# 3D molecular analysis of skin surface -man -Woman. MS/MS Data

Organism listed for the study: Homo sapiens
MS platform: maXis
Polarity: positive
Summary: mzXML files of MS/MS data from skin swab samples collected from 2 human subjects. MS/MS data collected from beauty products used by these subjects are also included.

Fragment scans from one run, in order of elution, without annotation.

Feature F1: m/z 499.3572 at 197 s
high (33-100%): 101.992	111.045	138.077	163.078	233.071	245.134	249.953	263.146	284.153	287.885	327.202	333.179	456.207	470.953

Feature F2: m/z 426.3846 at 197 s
high (33-100%): 133.084	135.091	177.109	178.110	241.132	254.148	263.145	307.169	307.676	329.184	360.700	415.223
mid (8-33%): 188.112	219.121

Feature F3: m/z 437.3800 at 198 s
high (33-100%): 133.086	218.111	239.149	274.139	296.149	318.166	337.711	346.735	393.208	426.237	426.750	427.255	434.760	435.256

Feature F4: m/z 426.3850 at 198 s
high (33-100%): 166.810	195.943	219.122	233.068	241.145	263.147	284.150	285.159	303.102	307.177	382.240	415.220	417.241	417.735

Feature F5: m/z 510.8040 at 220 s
high (33-100%): 131.879	204.134	243.104	287.136	310.150	351.152	357.879	402.226	416.903	425.885	503.308	508.009	509.007	509.294

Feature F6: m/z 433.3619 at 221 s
high (33-100%): 88.014	131.044	133.043	136.076	150.923	189.123	239.086	307.168	308.161	344.079	349.118	361.194	379.186	380.181

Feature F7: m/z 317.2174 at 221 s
high (33-100%): 143.095	150.059	251.099	253.029	261.133	299.058	304.135	315.221
mid (8-33%): 117.065	149.057	224.065	225.153	255.024	291.037

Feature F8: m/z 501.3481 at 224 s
high (33-100%): 441.152
mid (8-33%): 107.056	141.105	175.103	181.083	196.112	213.124	265.093	271.117	353.197	430.246	442.155	443.165	455.179

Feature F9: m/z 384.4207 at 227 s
high (33-100%): 175.135	367.268
mid (8-33%): 76.032	117.087	233.179	249.057	267.115	291.216	319.221	347.205	351.130	367.180	368.292	369.133

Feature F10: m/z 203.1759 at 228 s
high (33-100%): 102.023	112.985	133.015	152.055	159.043	160.966	163.061	167.033	189.046	201.069

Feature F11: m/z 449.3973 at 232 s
high (33-100%): 189.057	227.134	235.096	281.132	283.101	403.159	406.207	420.740	423.516	432.250	433.115	434.246	447.242	447.277

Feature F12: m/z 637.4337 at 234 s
high (33-100%): 231.031	243.011	285.977	289.075	301.168	307.179	395.107	403.204	468.077	481.806	525.998	583.628	631.483	632.848

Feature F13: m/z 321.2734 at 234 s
high (33-100%): 199.178	202.115	210.896	220.168	228.251	282.927	289.183	301.175	302.122	305.204	319.142	319.189	319.243	319.289

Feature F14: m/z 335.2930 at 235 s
high (33-100%): 80.947	98.133	133.018	137.986	167.020	205.136	223.059	231.128	244.992	331.097
mid (8-33%): 151.004	241.079	274.997	333.186

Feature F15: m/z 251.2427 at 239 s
high (33-100%): 150.115	165.965	175.106	176.959	177.129	189.123	193.128	193.992	198.116	217.117	220.076	228.101	241.154	249.143

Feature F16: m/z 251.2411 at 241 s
high (33-100%): 108.046	112.991	118.138	131.971	161.057	161.133	163.068	204.092	207.068	211.119	224.092	233.152	235.178	249.149

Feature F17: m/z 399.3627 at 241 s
high (33-100%): 123.114	131.045	179.110	198.962	207.139	219.062	221.046	235.135	244.991	305.017	306.949	379.154	379.293	396.378

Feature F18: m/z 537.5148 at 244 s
high (33-100%): 176.999	227.161	269.034	279.091	283.895	296.110	313.175	359.119	419.230	456.029	476.202	517.264	520.268	535.311

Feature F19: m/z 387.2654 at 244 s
high (33-100%): 130.056	167.067	208.080	209.152	217.152	237.046	277.216	283.104	293.081	311.087	313.129	324.086	324.982	325.233

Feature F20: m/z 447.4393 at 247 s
high (33-100%): 84.889	87.024	103.048	211.061	333.161	335.205	353.107	357.044	362.028	364.729	388.972	430.246	445.283	445.808

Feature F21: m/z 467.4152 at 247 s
high (33-100%): 137.058	191.041	227.127	229.075	251.120	261.113	309.208	334.168	341.240	380.010	419.255	448.260	464.254	465.246

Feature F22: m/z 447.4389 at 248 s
high (33-100%): 139.141	142.874	143.064	154.128	162.091	181.040	183.806	186.804	243.871	257.135	287.119	289.146	315.008	358.007

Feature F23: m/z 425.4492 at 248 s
high (33-100%): 151.043	175.133	227.161	233.174	265.148	274.080	387.220
mid (8-33%): 117.086	192.990	234.175	251.123	343.117	355.223	380.061

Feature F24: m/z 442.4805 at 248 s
high (33-100%): 165.049	175.129	246.988	292.202	341.126	368.103	369.097	425.305	426.312
mid (8-33%): 179.046	243.166	266.108	335.147	370.225

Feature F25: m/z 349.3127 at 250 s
high (33-100%): 139.883	149.096	150.965	171.165	196.001	198.769	249.148	252.062	266.267	296.004	301.095	307.255	310.006	347.242

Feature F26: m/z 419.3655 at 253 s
high (33-100%): 126.983	158.093	191.066	192.071	213.108	227.124	266.975	284.922	309.268	356.139	366.216	401.214	404.148	408.689

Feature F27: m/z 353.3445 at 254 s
high (33-100%): 100.988	163.071	176.097	183.102	195.155	198.160	198.934	223.050	273.995	279.121	291.230	317.202	332.838	351.218

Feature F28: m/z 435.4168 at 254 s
high (33-100%): 128.059	180.067	182.094	259.896	309.247	327.051	337.972	356.172	363.108	375.065	398.253	402.226	433.213	433.261

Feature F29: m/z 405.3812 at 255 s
high (33-100%): 387.237
mid (8-33%): 217.138	227.123	245.136	369.225	388.239
low (0-8%): 143.946	177.113	277.206	297.107	331.836	351.270	371.747	403.164

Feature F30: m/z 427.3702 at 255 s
high (33-100%): 107.080	117.093	171.212	175.133	181.129	200.985	305.110	328.972	330.964	339.063	350.260	361.237	425.206	425.281

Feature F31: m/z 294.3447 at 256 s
high (33-100%): 160.131	161.133	252.109
mid (8-33%): 80.898	124.107	135.082	160.155	203.107	209.074	222.100	259.204	273.119	276.216	277.218

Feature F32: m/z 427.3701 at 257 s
high (33-100%): 425.207	425.249	425.296
mid (8-33%): 122.047	156.935	171.108	174.945	182.051	233.171	287.058	326.145	337.179	363.677	386.962

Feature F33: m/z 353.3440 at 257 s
high (33-100%): 107.078	122.034	169.840	218.179	236.116	237.110	270.125	314.048	327.112	351.208
mid (8-33%): 154.922	154.979	195.035	315.256

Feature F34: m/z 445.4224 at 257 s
high (33-100%): 109.112	140.980	147.958	149.998	169.890	242.156	261.113	270.747	303.718	367.947	393.263	425.221	429.258	432.701

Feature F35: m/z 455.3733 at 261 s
high (33-100%): 147.112	165.049	171.103	171.893	247.170	265.138	326.131	327.202	329.246	363.161	408.999	413.271	439.149	453.292

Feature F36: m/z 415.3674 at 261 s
high (33-100%): 130.944	159.033	168.069	177.033	191.066	227.121	242.825	285.180	294.950	325.061	339.115	352.054	366.994	413.266

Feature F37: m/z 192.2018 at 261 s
high (33-100%): 119.043	122.964	132.046	134.036	149.958	150.047	154.982	156.138	167.973	178.966	182.097	183.078	185.024

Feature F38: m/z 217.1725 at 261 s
high (33-100%): 169.004	183.075	215.046	215.090

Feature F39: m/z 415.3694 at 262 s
high (33-100%): 121.095	145.073	175.069	181.043	181.067	189.120	213.110	227.120	321.130	323.950	325.136	334.175	382.108	401.245

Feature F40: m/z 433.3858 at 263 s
high (33-100%): 227.122	245.137
mid (8-33%): 87.040	158.968	172.107	209.074	226.855	229.139	234.864	290.209	398.224	415.231	416.116	416.236

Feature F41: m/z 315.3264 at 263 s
high (33-100%): 107.964	115.037	130.995	139.105	176.092	199.016	211.032	220.248	221.031	257.167	265.174	273.021	288.912	294.097

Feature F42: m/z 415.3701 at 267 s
high (33-100%): 125.095	130.997	155.066	227.128	249.104	250.777	263.087	263.108	275.122	286.048	323.155	377.075	382.026	413.272

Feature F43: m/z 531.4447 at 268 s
high (33-100%): 123.041	164.096	188.896	251.077	419.251	476.175	529.010
mid (8-33%): 131.085	205.085	252.084	326.781	450.179	463.247	522.526

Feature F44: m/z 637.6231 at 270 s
high (33-100%): 124.087	146.093	155.100	177.112	189.049	232.124	276.167	401.217	404.032	467.217	501.202	613.359	627.673	635.367

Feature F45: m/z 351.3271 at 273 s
high (33-100%): 130.997	165.084	230.995	233.111	279.197	295.066	304.183	306.147	307.207	331.192	333.237	349.136	349.182	349.199

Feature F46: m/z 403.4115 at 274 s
high (33-100%): 226.214	227.215	270.240
mid (8-33%): 117.902	226.038	235.035	239.026	260.137	271.244	284.219	325.193	345.946	359.187	386.226

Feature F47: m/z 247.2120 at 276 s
high (33-100%): 135.001	166.974	171.020	184.124	189.008	190.044	193.992	205.111	217.111	232.085	245.100	245.181

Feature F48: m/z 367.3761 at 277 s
high (33-100%): 137.024	177.980	226.215	271.081	277.985	296.151	298.278	302.160	323.223	327.227	343.179	348.229	351.225	355.084

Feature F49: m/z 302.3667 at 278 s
high (33-100%): 130.074	264.232	265.100	266.244	267.248
mid (8-33%): 93.063	137.050	183.174	193.073	203.022	227.218	236.237	237.239	272.141

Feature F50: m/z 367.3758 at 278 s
high (33-100%): 165.161	212.973	221.143	236.165	262.943	291.190	294.305	307.161	309.236	327.127	347.169	357.259	358.015	361.820

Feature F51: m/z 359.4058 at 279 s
high (33-100%): 107.083	226.211	227.215	278.118	345.317	357.212
mid (8-33%): 94.095	177.068	186.087	256.230	304.183	340.123	357.018	357.252

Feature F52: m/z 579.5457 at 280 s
high (33-100%): 205.128	267.148	309.054	374.126	384.063	390.194	393.092	430.163	437.241	447.183	448.977	479.259	561.503	577.327

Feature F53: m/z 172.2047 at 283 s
high (33-100%): 98.096	114.019	117.050	126.954	130.008	131.006	133.015	133.075	142.064	142.118	146.112	146.946	155.107
mid (8-33%): 131.998

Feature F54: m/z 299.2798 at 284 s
high (33-100%): 112.022	140.994	173.155	178.918	185.114	215.037	224.905	240.233	241.234	257.011	258.084	282.207
mid (8-33%): 215.198	294.226

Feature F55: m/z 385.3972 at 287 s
high (33-100%): 145.099	180.971	211.226	221.028	226.216	228.221	291.730	291.862	325.222	331.141	336.920	337.303
mid (8-33%): 293.943	337.040

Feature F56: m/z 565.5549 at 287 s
high (33-100%): 563.373
mid (8-33%): 125.013	151.937	167.095	227.125	252.087	346.202	372.133	507.301	513.406	521.944	548.402	560.966	563.127

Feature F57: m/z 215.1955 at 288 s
high (33-100%): 74.988	105.050	130.996	135.862	171.087	177.015	199.010	202.121
mid (8-33%): 75.026

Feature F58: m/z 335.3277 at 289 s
high (33-100%): 168.975	175.868	200.072	207.099	217.046	223.044	227.065	263.017	267.275	296.141	315.213	323.026	333.143	333.197

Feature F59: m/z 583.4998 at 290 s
high (33-100%): 157.099	275.179	302.104	381.120	383.217	403.284	439.874	461.104	534.944	579.707	580.382	581.193	581.300	581.361

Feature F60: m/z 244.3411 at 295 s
high (33-100%): 105.105	109.104	130.999	189.019	201.065	206.087	206.124	242.816
mid (8-33%): 187.921

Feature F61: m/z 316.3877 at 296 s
high (33-100%): 280.261
mid (8-33%): 98.957	119.067	123.114	126.853	134.087	193.989	197.185	235.114	250.249	252.277	272.200	279.044	281.267

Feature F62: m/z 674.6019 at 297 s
high (33-100%): 117.087	205.085	365.121	379.165	391.209	435.973	466.886	517.268	517.658	586.073	670.907	671.376	671.908	672.401

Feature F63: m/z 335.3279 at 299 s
high (33-100%): 76.901	128.946	130.997	151.036	237.138	263.007	263.175	278.094	278.124	293.169	309.173	329.185	333.166	333.204

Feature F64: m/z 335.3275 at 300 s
high (33-100%): 159.156	190.121	240.993	259.092	263.005	267.076	294.233	305.038	307.175	316.281	317.287	320.289	333.173	333.204

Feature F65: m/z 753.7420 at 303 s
high (33-100%): 97.865	108.052	211.099	289.054	308.974	313.189	337.197	381.194	433.255	517.213	533.288	544.931	547.051	549.222

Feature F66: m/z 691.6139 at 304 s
high (33-100%): 158.118	285.130	289.105	299.847	340.744	355.921	399.239	419.235	430.023	479.298	491.128	535.031	650.023	662.184

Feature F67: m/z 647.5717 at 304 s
high (33-100%): 233.077	237.114	264.151	349.199	381.863	391.976	408.200	471.260	580.598	585.985	589.130	616.872	644.548	645.561

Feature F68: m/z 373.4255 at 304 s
high (33-100%): 153.139	187.079	222.050	226.223	226.906	312.049	313.996	322.122	328.146	330.070	356.075	359.236	371.139	371.183

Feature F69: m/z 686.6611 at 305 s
high (33-100%): 135.001	177.052	227.119	235.150	305.243	373.033	410.360	492.213	505.067	524.056	589.961	613.462	667.427	684.355

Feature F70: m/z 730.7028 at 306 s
high (33-100%): 127.077	142.078	173.118	211.125	233.068	252.862	252.966	318.106	326.020	451.265	453.237	457.930	683.740	727.418

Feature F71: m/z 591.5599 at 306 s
high (33-100%): 173.082	177.096	189.860	209.117	249.107	311.160	355.906	362.305	433.053	483.888	513.271	572.315	574.349	589.296

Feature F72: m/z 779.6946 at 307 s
high (33-100%): 191.098	210.134	214.967	358.719	366.041	409.147	454.182	496.833	635.325	727.649	733.193	735.750	765.239	776.476

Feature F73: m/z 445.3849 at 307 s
high (33-100%): 133.098	171.134	253.016	278.111	281.152	299.950	301.037	313.308	370.187	432.721	434.735	442.750	443.244	443.328

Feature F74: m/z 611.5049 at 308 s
high (33-100%): 120.085	125.100	157.084	183.097	189.969	213.104	230.085	231.079	237.951	273.978	310.904	328.961	393.178	585.802

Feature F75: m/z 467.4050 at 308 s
high (33-100%): 165.084	171.133	218.126	314.143	339.195	341.192	355.230	407.892	449.221	453.012	456.759	458.262	464.766	465.276

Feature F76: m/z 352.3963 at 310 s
high (33-100%): 131.069	146.002	171.035	189.038	216.048	246.998	258.932	259.996	271.170	284.344	292.999	296.182	321.133	350.115

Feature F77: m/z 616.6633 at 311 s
high (33-100%): 175.127	211.064	234.184	290.036	293.135	389.106	403.249	413.239	549.367	556.305	599.433	600.452	604.256	614.340

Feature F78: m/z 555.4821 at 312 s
high (33-100%): 203.845	209.155	221.136	225.073	227.164	305.921	382.843	399.227	423.229	450.763	492.867	519.338	525.788	541.305

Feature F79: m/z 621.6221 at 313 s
high (33-100%): 95.084	176.023	193.945	228.125	271.121	273.166	339.910	401.257	405.125	418.269	428.086	489.414	612.142	619.384

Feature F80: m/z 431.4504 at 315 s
high (33-100%): 161.135	177.113	248.012	254.248	255.249	281.172	301.168	362.142	395.293	429.219
mid (8-33%): 228.056	298.273	299.275	389.196

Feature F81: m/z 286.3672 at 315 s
high (33-100%): 268.261
mid (8-33%): 238.250	250.252	269.267	270.268
low (0-8%): 153.201	154.803	158.968	193.998	197.186	230.022	252.283	261.193	284.274

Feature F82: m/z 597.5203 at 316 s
high (33-100%): 106.066	175.134	231.213	290.901	308.258	309.163	309.286	366.232	407.126	462.913	506.585	538.305	586.704	595.344

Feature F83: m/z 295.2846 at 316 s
high (33-100%): 160.131	161.133	293.242
mid (8-33%): 96.082	115.044	144.073	181.129	205.145	217.138	233.156	234.084	235.090	239.156	239.238

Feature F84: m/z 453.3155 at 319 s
high (33-100%): 113.112	156.950	198.006	296.017	354.668	362.979	363.241	363.931	367.283	410.860	423.143	437.199	451.223	451.269

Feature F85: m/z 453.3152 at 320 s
high (33-100%): 120.948	126.166	153.011	177.084	254.853	271.127	271.193	368.940	386.117	395.170	439.169	446.842	451.244	451.267

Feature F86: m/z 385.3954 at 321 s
high (33-100%): 139.084	185.090	203.100	258.967	295.183	299.186	340.120	383.221	383.248
mid (8-33%): 175.101	213.095	265.009	292.117	315.980

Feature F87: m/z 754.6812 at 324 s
high (33-100%): 122.065	155.073	198.808	199.165	321.191	515.274	525.747	685.400	699.353	710.427	733.840	751.422	751.955	752.451

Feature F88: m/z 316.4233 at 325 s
high (33-100%): 102.972	111.040	140.109	155.929	180.083	183.105	188.085	259.028	261.081	296.130	300.205	300.292	308.747	314.345

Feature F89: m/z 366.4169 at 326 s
high (33-100%): 234.974	245.004	268.268	273.913	283.020	283.251	285.274	305.239	305.945	306.015	321.123	323.044	346.916	364.216

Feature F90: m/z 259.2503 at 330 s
high (33-100%): 108.979	128.932	131.001	133.047	145.891	156.947	166.977	191.974	199.046	221.143	227.209	244.210	257.260

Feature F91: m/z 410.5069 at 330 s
high (33-100%): 182.140	257.094	263.085	286.125	310.094	324.218	326.922	327.177	354.968	360.115	363.138	363.905	373.079	408.275
